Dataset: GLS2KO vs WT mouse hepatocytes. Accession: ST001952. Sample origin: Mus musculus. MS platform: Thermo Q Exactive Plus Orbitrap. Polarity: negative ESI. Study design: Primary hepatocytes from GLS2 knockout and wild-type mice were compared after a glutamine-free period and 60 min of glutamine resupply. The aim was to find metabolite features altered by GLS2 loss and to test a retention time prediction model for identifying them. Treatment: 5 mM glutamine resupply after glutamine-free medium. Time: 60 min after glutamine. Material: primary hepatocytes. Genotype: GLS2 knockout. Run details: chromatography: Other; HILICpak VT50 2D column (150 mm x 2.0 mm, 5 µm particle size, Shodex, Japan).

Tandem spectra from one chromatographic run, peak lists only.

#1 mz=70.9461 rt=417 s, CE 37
Peak | mz | relative abundance
:-: | :-: | :-:
1 | 66.1005 | 6
2 | 66.8027 | 7
3 | 70.9462 | 100

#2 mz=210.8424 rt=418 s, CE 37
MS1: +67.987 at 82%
Peak | mz | relative abundance
:-: | :-: | :-:
1 | 92.9280 | 100
2 | 94.9251 | 100

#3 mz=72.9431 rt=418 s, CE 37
Peak | mz | relative abundance
:-: | :-: | :-:
1 | 71.1747 | 57
2 | 72.9432 | 100

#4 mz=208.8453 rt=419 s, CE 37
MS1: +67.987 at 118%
Peak | mz | relative abundance
:-: | :-: | :-:
1 | 92.9280 | 100

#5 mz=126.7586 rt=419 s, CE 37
Peak | mz | relative abundance
:-: | :-: | :-:
1 | 126.9050 | 100
2 | 127.0497 | 1

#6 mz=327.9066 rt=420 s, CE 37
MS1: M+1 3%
Peak | mz | relative abundance
:-: | :-: | :-:
1 | 126.9051 | 100

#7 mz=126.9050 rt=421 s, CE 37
Peak | mz | relative abundance
:-: | :-: | :-:
1 | 126.9050 | 100

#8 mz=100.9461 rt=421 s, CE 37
Peak | mz | relative abundance
:-: | :-: | :-:
1 | 70.9390 | 1
2 | 84.9513 | 4
3 | 100.9462 | 100

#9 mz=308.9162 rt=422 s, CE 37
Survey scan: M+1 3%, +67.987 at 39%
Peak | mz | relative abundance
:-: | :-: | :-:
1 | 102.9572 | 4
2 | 104.9539 | 100
3 | 112.9857 | 14
4 | 172.9419 | 3

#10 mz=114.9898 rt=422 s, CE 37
Peak | mz | relative abundance
:-: | :-: | :-:
1 | 73.9764 | 100
2 | 102.0267 | 90
3 | 108.1409 | 85

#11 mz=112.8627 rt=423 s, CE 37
Peak | mz | relative abundance
:-: | :-: | :-:
1 | 50.7460 | 42
2 | 64.1735 | 47
3 | 68.9956 | 61
4 | 84.9908 | 100
5 | 107.3352 | 48
6 | 108.1338 | 50

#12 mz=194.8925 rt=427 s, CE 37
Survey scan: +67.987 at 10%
Peak | mz | relative abundance
:-: | :-: | :-:
1 | 126.9051 | 100
2 | 194.8929 | 5

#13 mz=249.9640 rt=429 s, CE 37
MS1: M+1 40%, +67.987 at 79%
Peak | mz | relative abundance
:-: | :-: | :-:
1 | 112.9856 | 100
2 | 113.9890 | 88
3 | 229.7369 | 3

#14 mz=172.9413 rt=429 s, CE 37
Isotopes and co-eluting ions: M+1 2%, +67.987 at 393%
Peak | mz | relative abundance
:-: | :-: | :-:
1 | 102.0111 | 4
2 | 104.9539 | 100

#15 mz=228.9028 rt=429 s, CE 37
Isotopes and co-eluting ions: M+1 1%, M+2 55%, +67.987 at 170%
Peak | mz | relative abundance
:-: | :-: | :-:
1 | 92.9281 | 100
2 | 102.9568 | 26

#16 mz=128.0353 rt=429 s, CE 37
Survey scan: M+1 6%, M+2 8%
Peak | mz | relative abundance
:-: | :-: | :-:
1 | 58.5828 | 3
2 | 75.1739 | 2
3 | 88.9049 | 3
4 | 128.0354 | 100

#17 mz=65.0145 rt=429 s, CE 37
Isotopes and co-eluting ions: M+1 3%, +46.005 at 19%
Peak | mz | relative abundance
:-: | :-: | :-:
1 | 64.0067 | 6
2 | 65.0145 | 100
3 | 65.0675 | 1

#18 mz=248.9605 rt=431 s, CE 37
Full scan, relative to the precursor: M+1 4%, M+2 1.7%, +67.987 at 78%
Peak | mz | relative abundance
:-: | :-: | :-:
1 | 112.9857 | 100

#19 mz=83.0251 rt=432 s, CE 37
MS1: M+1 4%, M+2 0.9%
Peak | mz | relative abundance
:-: | :-: | :-:
1 | 50.1986 | 2
2 | 54.0943 | 2
3 | 60.4840 | 3
4 | 70.6135 | 21
5 | 83.0251 | 100

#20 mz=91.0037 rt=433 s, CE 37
Peak | mz | relative abundance
:-: | :-: | :-:
1 | 53.3353 | 100

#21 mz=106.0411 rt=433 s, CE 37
Peak | mz | relative abundance
:-: | :-: | :-:
1 | 51.1052 | 4
2 | 62.2546 | 3
3 | 62.8000 | 4
4 | 65.0145 | 24
5 | 74.4009 | 4
6 | 75.5710 | 4
7 | 82.9986 | 4
8 | 106.0412 | 100

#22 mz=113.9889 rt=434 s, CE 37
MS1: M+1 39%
Peak | mz | relative abundance
:-: | :-: | :-:
1 | 62.2057 | 49
2 | 71.3268 | 100
3 | 71.3308 | 88
4 | 73.8667 | 42
5 | 76.5465 | 43
6 | 82.2694 | 48

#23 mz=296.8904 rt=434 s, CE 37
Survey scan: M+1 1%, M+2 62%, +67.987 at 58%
Peak | mz | relative abundance
:-: | :-: | :-:
1 | 70.9371 | 6
2 | 92.9279 | 100
3 | 102.9568 | 43

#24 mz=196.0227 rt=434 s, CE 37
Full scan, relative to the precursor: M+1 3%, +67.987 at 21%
Peak | mz | relative abundance
:-: | :-: | :-:
1 | 128.0353 | 100

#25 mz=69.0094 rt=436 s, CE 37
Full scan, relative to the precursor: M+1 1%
Peak | mz | relative abundance
:-: | :-: | :-:
1 | 51.0067 | 5
2 | 59.8037 | 3
3 | 62.3125 | 3
4 | 64.7132 | 4
5 | 69.0095 | 100

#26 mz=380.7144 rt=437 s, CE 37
Peak | mz | relative abundance
:-: | :-: | :-:
1 | 126.9051 | 100
2 | 380.7147 | 12

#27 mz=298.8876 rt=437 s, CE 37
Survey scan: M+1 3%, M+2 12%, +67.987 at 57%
Peak | mz | relative abundance
:-: | :-: | :-:
1 | 94.9250 | 100
2 | 102.9568 | 28
3 | 104.9537 | 22
4 | 126.9049 | 17

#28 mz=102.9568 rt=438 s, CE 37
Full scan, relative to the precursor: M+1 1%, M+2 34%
Peak | mz | relative abundance
:-: | :-: | :-:
1 | 58.0304 | 9
2 | 59.0137 | 100
3 | 74.9620 | 72

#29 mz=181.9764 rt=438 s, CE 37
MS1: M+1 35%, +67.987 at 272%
Peak | mz | relative abundance
:-: | :-: | :-:
1 | 112.9856 | 39
2 | 113.9892 | 100
3 | 124.0076 | 23

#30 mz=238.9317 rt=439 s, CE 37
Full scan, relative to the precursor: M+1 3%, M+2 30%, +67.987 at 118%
Peak | mz | relative abundance
:-: | :-: | :-:
1 | 102.9569 | 100
2 | 112.9858 | 7

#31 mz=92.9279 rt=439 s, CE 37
Peak | mz | relative abundance
:-: | :-: | :-:
1 | 65.0145 | 60
2 | 66.0180 | 100
3 | 83.0986 | 8
4 | 92.9282 | 96

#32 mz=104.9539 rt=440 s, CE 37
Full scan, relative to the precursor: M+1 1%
Peak | mz | relative abundance
:-: | :-: | :-:
1 | 62.6680 | 24
2 | 76.9590 | 100
3 | 78.6544 | 23
4 | 104.9538 | 23

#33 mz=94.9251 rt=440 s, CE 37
Peak | mz | relative abundance
:-: | :-: | :-:
1 | 85.8328 | 15
2 | 94.9250 | 100

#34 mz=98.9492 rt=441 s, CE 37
Peak | mz | relative abundance
:-: | :-: | :-:
1 | 78.0513 | 1
2 | 82.9541 | 5
3 | 98.9491 | 100

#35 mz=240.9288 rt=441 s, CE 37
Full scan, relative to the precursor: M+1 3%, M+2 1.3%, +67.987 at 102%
Peak | mz | relative abundance
:-: | :-: | :-:
1 | 104.9539 | 100
2 | 112.9859 | 6

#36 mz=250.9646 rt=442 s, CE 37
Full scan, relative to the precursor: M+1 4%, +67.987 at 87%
Peak | mz | relative abundance
:-: | :-: | :-:
1 | 77.4351 | 8
2 | 88.2443 | 7
3 | 93.4050 | 7
4 | 112.9857 | 100
5 | 114.9901 | 80
6 | 129.5456 | 8
7 | 164.5554 | 9

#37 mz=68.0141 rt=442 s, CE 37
Peak | mz | relative abundance
:-: | :-: | :-:
1 | 50.0033 | 100
2 | 68.0142 | 98

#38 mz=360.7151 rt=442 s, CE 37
Peak | mz | relative abundance
:-: | :-: | :-:
1 | 59.0575 | 5
2 | 126.9051 | 69
3 | 198.0641 | 4
4 | 297.3718 | 4
5 | 360.7157 | 100

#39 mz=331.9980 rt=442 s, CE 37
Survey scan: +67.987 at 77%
Peak | mz | relative abundance
:-: | :-: | :-:
1 | 128.0355 | 100
2 | 196.0232 | 31
3 | 256.1166 | 3

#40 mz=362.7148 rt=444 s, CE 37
Peak | mz | relative abundance
:-: | :-: | :-:
1 | 58.8988 | 3
2 | 126.9050 | 59
3 | 149.1340 | 3
4 | 362.7145 | 100

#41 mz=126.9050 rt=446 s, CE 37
Peak | mz | relative abundance
:-: | :-: | :-:
1 | 70.9436 | 1
2 | 126.9051 | 100

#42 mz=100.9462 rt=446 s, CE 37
Peak | mz | relative abundance
:-: | :-: | :-:
1 | 50.2604 | 1
2 | 57.0343 | 3
3 | 84.9511 | 2
4 | 100.9461 | 100

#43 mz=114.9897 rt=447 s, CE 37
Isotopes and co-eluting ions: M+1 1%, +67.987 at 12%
Peak | mz | relative abundance
:-: | :-: | :-:
1 | 52.4325 | 38
2 | 59.5506 | 36
3 | 61.9316 | 38
4 | 71.2636 | 100
5 | 73.0406 | 68
6 | 85.2750 | 37
7 | 91.8500 | 36

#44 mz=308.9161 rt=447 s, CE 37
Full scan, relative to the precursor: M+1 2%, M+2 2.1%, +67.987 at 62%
Peak | mz | relative abundance
:-: | :-: | :-:
1 | 104.9540 | 100
2 | 112.9858 | 15

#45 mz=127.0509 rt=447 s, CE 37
Peak | mz | relative abundance
:-: | :-: | :-:
1 | 126.9051 | 100

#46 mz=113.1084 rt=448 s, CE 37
Peak | mz | relative abundance
:-: | :-: | :-:
1 | 64.4634 | 21
2 | 67.1319 | 20
3 | 72.6518 | 34
4 | 81.9625 | 22
5 | 84.9907 | 100
6 | 89.7375 | 19
7 | 90.8089 | 20

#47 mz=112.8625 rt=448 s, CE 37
Peak | mz | relative abundance
:-: | :-: | :-:
1 | 63.4258 | 49
2 | 84.1679 | 54
3 | 84.9909 | 100
4 | 105.7816 | 54

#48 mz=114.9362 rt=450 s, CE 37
Peak | mz | relative abundance
:-: | :-: | :-:
1 | 72.4183 | 5
2 | 75.0484 | 4
3 | 97.1283 | 4
4 | 114.9363 | 100

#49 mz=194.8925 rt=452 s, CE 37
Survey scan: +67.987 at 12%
Peak | mz | relative abundance
:-: | :-: | :-:
1 | 126.9052 | 100
2 | 194.8927 | 3

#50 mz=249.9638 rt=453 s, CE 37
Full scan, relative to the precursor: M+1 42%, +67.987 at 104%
Peak | mz | relative abundance
:-: | :-: | :-:
1 | 72.9048 | 5
2 | 112.9857 | 100
3 | 113.9892 | 97

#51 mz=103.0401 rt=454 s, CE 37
Peak | mz | relative abundance
:-: | :-: | :-:
1 | 56.9509 | 3
2 | 59.0137 | 100
3 | 72.3661 | 6
4 | 74.0652 | 3
5 | 74.9619 | 16
6 | 89.0871 | 3
7 | 98.5838 | 4
8 | 103.0404 | 6

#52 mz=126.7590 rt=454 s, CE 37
Peak | mz | relative abundance
:-: | :-: | :-:
1 | 126.9051 | 100
2 | 127.0517 | 1

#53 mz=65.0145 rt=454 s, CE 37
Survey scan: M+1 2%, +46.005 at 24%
Peak | mz | relative abundance
:-: | :-: | :-:
1 | 64.0067 | 7
2 | 65.0145 | 100

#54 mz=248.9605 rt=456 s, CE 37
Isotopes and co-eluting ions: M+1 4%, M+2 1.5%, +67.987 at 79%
Peak | mz | relative abundance
:-: | :-: | :-:
1 | 112.9856 | 100

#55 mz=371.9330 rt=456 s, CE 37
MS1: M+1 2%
Peak | mz | relative abundance
:-: | :-: | :-:
1 | 71.4519 | 13
2 | 126.9052 | 100

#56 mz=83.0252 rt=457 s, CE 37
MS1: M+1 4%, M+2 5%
Peak | mz | relative abundance
:-: | :-: | :-:
1 | 69.4984 | 2
2 | 83.0251 | 100

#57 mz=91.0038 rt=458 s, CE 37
Peak | mz | relative abundance
:-: | :-: | :-:
1 | 51.3707 | 88
2 | 66.6792 | 95
3 | 72.7667 | 100

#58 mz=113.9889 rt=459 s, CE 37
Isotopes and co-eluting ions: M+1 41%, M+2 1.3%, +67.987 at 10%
Peak | mz | relative abundance
:-: | :-: | :-:
1 | 51.4771 | 22
2 | 51.7506 | 23
3 | 58.9996 | 19
4 | 70.9375 | 45
5 | 70.9418 | 100
6 | 95.7468 | 23

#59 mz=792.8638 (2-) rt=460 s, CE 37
Peak | mz | relative abundance
:-: | :-: | :-:
1 | 112.9856 | 100
2 | 180.9732 | 15
3 | 248.9606 | 61
4 | 316.9486 | 41
5 | 384.9363 | 20
6 | 452.9237 | 5

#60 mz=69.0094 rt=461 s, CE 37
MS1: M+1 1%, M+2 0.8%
Peak | mz | relative abundance
:-: | :-: | :-:
1 | 51.0067 | 6
2 | 62.9943 | 3
3 | 65.6922 | 4
4 | 69.0094 | 100
